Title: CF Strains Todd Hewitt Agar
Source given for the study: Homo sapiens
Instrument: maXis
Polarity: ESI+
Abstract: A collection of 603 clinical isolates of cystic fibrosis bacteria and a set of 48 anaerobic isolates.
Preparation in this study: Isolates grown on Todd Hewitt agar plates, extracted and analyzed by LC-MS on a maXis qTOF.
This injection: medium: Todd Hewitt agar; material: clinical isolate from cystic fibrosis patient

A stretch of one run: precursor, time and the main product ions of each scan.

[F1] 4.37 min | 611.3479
mz = 245.114, 246.118, 395.266, 583.325, 296.197, 295.184, 197.128, 455.262, 229.157, 148.062
height = 100, 13, 12, 11, 10, 9, 9, 8, 7, 7

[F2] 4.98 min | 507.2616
mz = 505.334, 116.074, 141.102, 318.196, 353.011, 130.070, 360.090, 253.124, 373.230, 301.669
height = 100, 23, 14, 14, 14, 14, 14, 13, 13, 13

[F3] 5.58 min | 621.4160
mz = 621.417, 325.959, 402.473, 550.693, 241.112, 341.181, 143.083, 421.978, 556.277, 149.014
height = 100, 13, 13, 13, 12, 12, 12, 11, 10, 10

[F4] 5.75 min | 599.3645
mz = 299.257, 301.111, 300.262, 299.308, 215.139, 390.920, 289.201, 111.122, 239.734, 177.105
height = 100, 28, 21, 17, 14, 14, 13, 13, 13, 13

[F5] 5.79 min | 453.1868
mz = 453.192, 135.088, 101.075, 153.132, 133.063, 293.929, 358.071, 98.100, 159.118, 249.996
height = 100, 21, 19, 17, 17, 15, 14, 14, 14, 13

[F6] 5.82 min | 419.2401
mz = 419.239, 133.068, 195.012, 147.922, 201.170, 320.996, 322.048, 186.930, 148.060, 104.075
height = 100, 15, 15, 14, 14, 14, 14, 13, 13, 12

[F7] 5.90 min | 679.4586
mz = 679.459, 437.191, 372.040, 112.989, 363.971, 391.030, 343.201, 643.142, 422.947, 429.011
height = 100, 16, 13, 12, 12, 12, 12, 11, 10, 10

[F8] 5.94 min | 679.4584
mz = 679.461, 500.026, 237.272, 197.133, 91.046, 141.010, 411.234, 243.145, 184.979, 291.073
height = 100, 15, 15, 13, 13, 13, 13, 12, 12, 12

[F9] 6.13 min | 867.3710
mz = 453.168, 454.167, 455.167, 438.191, 437.190, 454.233, 221.989, 441.945, 516.970, 453.271
height = 100, 46, 14, 8, 7, 4, 4, 3, 3, 3

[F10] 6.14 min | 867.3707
mz = 453.168, 454.170, 455.168, 437.192, 438.201, 134.999, 457.175, 131.001, 638.126, 453.255
height = 100, 28, 22, 15, 7, 6, 6, 5, 5, 4

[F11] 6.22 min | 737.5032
mz = 737.500, 437.191, 438.206, 364.722, 408.028, 117.093, 435.172, 734.543, 283.154, 229.007
height = 100, 54, 18, 16, 14, 13, 13, 13, 12, 12

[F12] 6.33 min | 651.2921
mz = 325.272, 649.412, 326.280, 229.047, 155.012, 98.984, 211.038, 144.084, 376.652, 291.010
height = 100, 28, 24, 19, 17, 17, 13, 9, 9, 9

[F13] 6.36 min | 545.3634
mz = 545.367, 404.490, 232.159, 298.088, 243.148, 294.953, 240.132, 523.150, 107.084, 466.006
height = 100, 19, 18, 18, 15, 15, 15, 15, 14, 14

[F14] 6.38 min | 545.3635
mz = 545.363, 96.025, 119.089, 320.989, 84.960, 234.171, 123.024, 467.238, 222.149, 207.115
height = 100, 14, 12, 12, 12, 12, 12, 12, 11, 11

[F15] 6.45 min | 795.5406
mz = 795.542, 117.085, 362.103, 610.412, 286.186, 449.188, 412.986, 544.144, 131.094, 320.067
height = 100, 14, 10, 10, 10, 10, 9, 9, 9, 9

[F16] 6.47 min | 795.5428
mz = 795.544, 437.177, 234.119, 641.036, 427.221, 739.313, 204.130, 563.577, 520.211, 411.686
height = 100, 15, 10, 10, 9, 9, 9, 9, 9, 8

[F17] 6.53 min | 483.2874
mz = 409.187, 353.128, 410.193, 335.156, 301.181, 205.133, 301.848, 344.196, 354.136, 311.260
height = 100, 78, 21, 21, 15, 15, 13, 13, 13, 12

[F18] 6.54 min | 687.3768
mz = 409.189, 335.152, 410.193, 353.164, 317.140, 336.151, 411.193, 354.168, 596.328, 595.328
height = 100, 27, 22, 16, 10, 9, 8, 7, 4, 4

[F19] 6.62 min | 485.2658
mz = 445.233, 427.220, 461.194, 446.237, 367.221, 120.965, 167.043, 353.123, 470.257, 109.103
height = 100, 43, 33, 24, 18, 18, 14, 14, 14, 13

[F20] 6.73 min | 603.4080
mz = 603.403, 545.779, 505.984, 335.241, 267.118, 149.010, 309.148, 313.100, 232.098, 352.182
height = 100, 11, 10, 10, 10, 9, 9, 9, 9, 8

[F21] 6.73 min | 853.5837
mz = 853.590, 117.091, 682.802, 345.130, 344.218, 851.470, 313.273, 726.116, 151.006, 215.151
height = 100, 12, 11, 11, 10, 10, 10, 10, 9, 9

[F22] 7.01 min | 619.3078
mz = 619.308, 376.248, 617.287, 277.185, 377.234, 408.960, 415.190, 263.129, 327.151, 266.140
height = 100, 25, 13, 12, 12, 12, 12, 11, 11, 11

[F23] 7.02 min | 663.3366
mz = 663.337, 661.449, 324.127, 536.989, 135.002, 231.136, 376.247, 299.177, 314.166, 115.033
height = 100, 92, 17, 16, 15, 14, 14, 14, 14, 13

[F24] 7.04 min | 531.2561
mz = 531.257, 211.007, 250.085, 195.060, 412.999, 295.216, 333.054, 185.872, 299.164, 373.972
height = 100, 14, 14, 13, 13, 12, 12, 12, 12, 12

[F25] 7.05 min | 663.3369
mz = 663.334, 661.450, 566.967, 94.066, 208.055, 563.418, 175.013, 392.053, 263.165, 462.922
height = 100, 56, 14, 11, 11, 11, 10, 9, 9, 9

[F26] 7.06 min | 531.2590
mz = 531.255, 411.309, 89.060, 371.205, 302.937, 188.909, 291.172, 475.222, 142.938, 415.904
height = 100, 20, 11, 11, 10, 9, 9, 9, 9, 9

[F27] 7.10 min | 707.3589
mz = 707.360, 365.130, 133.087, 607.435, 242.289, 530.284, 352.980, 373.440, 210.141, 606.419
height = 100, 21, 14, 14, 9, 9, 9, 9, 8, 8

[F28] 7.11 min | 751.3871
mz = 751.386, 419.055, 277.151, 424.237, 385.210, 456.285, 203.089, 200.099, 84.081, 568.282
height = 100, 16, 15, 15, 15, 15, 14, 14, 14, 14

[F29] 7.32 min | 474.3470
mz = 149.024, 186.988, 440.722, 117.093, 422.224, 147.118, 175.135, 349.193, 380.140, 445.069
height = 100, 88, 84, 83, 83, 80, 75, 72, 72, 72

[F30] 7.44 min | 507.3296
mz = 507.328, 153.129, 415.105, 352.215, 427.004, 414.255, 171.137, 193.118, 505.281, 140.076
height = 100, 17, 14, 13, 13, 13, 12, 12, 12, 12

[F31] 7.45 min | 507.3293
mz = 507.327, 243.129, 131.006, 392.951, 58.897, 304.985, 414.264, 422.215, 171.138, 468.214
height = 100, 12, 12, 11, 11, 11, 11, 10, 10, 10

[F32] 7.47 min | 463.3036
mz = 463.305, 104.057, 132.110, 171.882, 140.065, 256.138, 273.965, 384.275, 246.919, 356.711
height = 100, 13, 12, 11, 11, 10, 10, 10, 10, 9

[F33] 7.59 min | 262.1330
mz = 260.165, 175.062, 174.063, 259.767, 173.134, 221.069, 260.204, 241.116, 176.069, 131.001
height = 100, 24, 8, 8, 7, 7, 7, 7, 7, 6

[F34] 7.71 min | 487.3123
mz = 487.313, 193.121, 291.131, 273.123, 355.300, 214.000, 299.105, 195.121, 178.122, 343.219
height = 100, 38, 35, 33, 29, 28, 27, 26, 26, 26

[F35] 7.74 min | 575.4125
mz = 575.413, 305.208, 153.050, 573.466, 304.271, 187.072, 96.086, 480.419, 379.241, 195.143
height = 100, 16, 14, 12, 12, 11, 11, 11, 10, 10

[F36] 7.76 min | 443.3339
mz = 443.333, 181.120, 165.090, 95.089, 243.886, 219.208, 74.875, 207.107, 206.978, 167.076
height = 100, 25, 25, 12, 11, 11, 10, 10, 10, 10

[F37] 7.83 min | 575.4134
mz = 575.414, 311.255, 290.210, 515.279, 267.198, 97.065, 271.175, 379.199, 151.099, 425.650
height = 100, 36, 20, 18, 16, 14, 14, 13, 13, 13

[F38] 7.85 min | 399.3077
mz = 399.308, 196.905, 154.943, 107.086, 132.007, 283.269, 93.011, 309.847, 296.050, 309.148
height = 100, 11, 8, 7, 7, 7, 7, 7, 7, 7

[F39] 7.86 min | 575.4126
mz = 575.415, 311.257, 290.207, 515.265, 260.017, 573.370, 84.079, 517.276, 145.016, 251.094
height = 100, 30, 25, 16, 15, 15, 13, 13, 13, 13

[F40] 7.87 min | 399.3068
mz = 399.308, 178.114, 109.101, 169.047, 397.236, 283.265, 132.101, 301.067, 381.326, 232.019
height = 100, 11, 10, 10, 9, 9, 8, 8, 8, 8

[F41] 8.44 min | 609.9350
mz = 175.136, 215.150, 448.297, 447.292, 371.243, 304.257, 157.100, 108.090, 332.220, 197.159
height = 100, 79, 70, 69, 57, 49, 48, 46, 46, 44

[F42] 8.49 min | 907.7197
mz = 465.354, 466.353, 467.360, 579.518, 466.448, 359.932, 464.266, 522.427, 394.324, 466.032
height = 100, 47, 15, 10, 8, 7, 7, 6, 6, 6

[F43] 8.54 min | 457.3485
mz = 457.349, 283.254, 446.305, 337.657, 424.521, 198.217, 327.079, 226.137, 259.210, 195.020
height = 100, 5, 4, 4, 4, 4, 4, 4, 3, 3

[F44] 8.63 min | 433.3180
mz = 301.116, 299.258, 324.176, 186.111, 321.228, 129.104, 84.077, 405.670, 184.992, 289.086
height = 100, 59, 39, 31, 30, 27, 26, 25, 25, 25

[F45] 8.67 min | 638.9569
mz = 581.241, 175.132, 447.290, 637.308, 186.122, 636.405, 349.262, 157.102, 313.203, 466.247
height = 100, 87, 72, 66, 64, 59, 56, 52, 52, 51

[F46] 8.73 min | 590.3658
mz = 590.365, 530.343, 280.156, 262.144, 529.334, 223.097, 234.150, 474.279, 531.350, 354.230
height = 100, 41, 28, 19, 14, 12, 11, 10, 10, 10

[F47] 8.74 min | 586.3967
mz = 280.153, 421.255, 234.150, 530.349, 262.142, 232.140, 145.052, 279.138, 207.137, 584.390
height = 100, 71, 51, 45, 44, 40, 36, 33, 27, 27

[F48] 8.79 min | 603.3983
mz = 603.397, 491.269, 543.376, 431.252, 390.184, 544.376, 361.206, 279.210, 223.142, 325.210
height = 100, 31, 31, 29, 28, 27, 20, 20, 19, 18

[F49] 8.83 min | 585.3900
mz = 421.257, 585.385, 422.261, 280.151, 283.261, 284.272, 216.141, 289.192, 354.223, 368.231
height = 100, 52, 47, 35, 25, 24, 19, 17, 16, 16

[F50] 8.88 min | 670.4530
mz = 670.446, 215.146, 361.209, 244.171, 447.340, 603.379, 362.219, 175.131, 380.240, 326.178
height = 100, 32, 27, 23, 20, 18, 18, 17, 14, 14

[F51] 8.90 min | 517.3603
mz = 517.362, 515.392, 405.238, 303.166, 275.169, 247.104, 321.193, 105.071, 406.235, 123.079
height = 100, 50, 43, 27, 24, 14, 13, 12, 12, 11

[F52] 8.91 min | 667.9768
mz = 361.213, 117.092, 607.445, 302.709, 215.150, 186.125, 389.251, 524.478, 417.268, 379.227
height = 100, 94, 80, 68, 60, 56, 55, 55, 50, 45

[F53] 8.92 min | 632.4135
mz = 632.414, 460.269, 629.407, 572.394, 520.291, 576.386, 262.144, 461.271, 629.457, 573.395
height = 100, 20, 11, 11, 10, 10, 9, 9, 8, 8

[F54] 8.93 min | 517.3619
mz = 517.360, 405.233, 515.392, 275.170, 248.127, 149.058, 266.139, 303.169, 456.305, 406.245
height = 100, 33, 25, 18, 17, 16, 16, 16, 15, 15

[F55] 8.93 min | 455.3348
mz = 455.338, 165.052, 95.093, 192.919, 181.054, 393.058, 325.834, 216.129, 289.120, 242.024
height = 100, 10, 10, 10, 9, 8, 8, 7, 7, 7

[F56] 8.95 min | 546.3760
mz = 546.375, 434.247, 543.383, 225.073, 378.223, 322.125, 217.119, 436.252, 435.246, 490.311
height = 100, 42, 19, 18, 16, 10, 9, 9, 9, 8

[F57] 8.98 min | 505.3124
mz = 505.309, 237.111, 238.122, 394.188, 503.304, 199.119, 330.166, 249.154, 162.125, 190.121
height = 100, 88, 36, 22, 14, 14, 14, 14, 13, 13

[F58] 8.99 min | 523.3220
mz = 523.322, 521.313, 411.189, 264.119, 411.234, 192.140, 221.095, 94.064, 279.130, 150.099
height = 100, 31, 18, 15, 11, 11, 10, 10, 10, 10

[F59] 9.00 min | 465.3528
mz = 465.351, 264.204, 352.226, 147.072, 224.159, 106.047, 278.145, 241.146, 190.118, 163.114
height = 100, 15, 13, 12, 12, 11, 11, 11, 11, 11

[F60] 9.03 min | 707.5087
mz = 707.508, 563.510, 703.449, 704.460, 644.427, 643.434, 626.444, 219.099, 435.279, 653.006
height = 100, 36, 27, 24, 24, 21, 19, 18, 18, 18
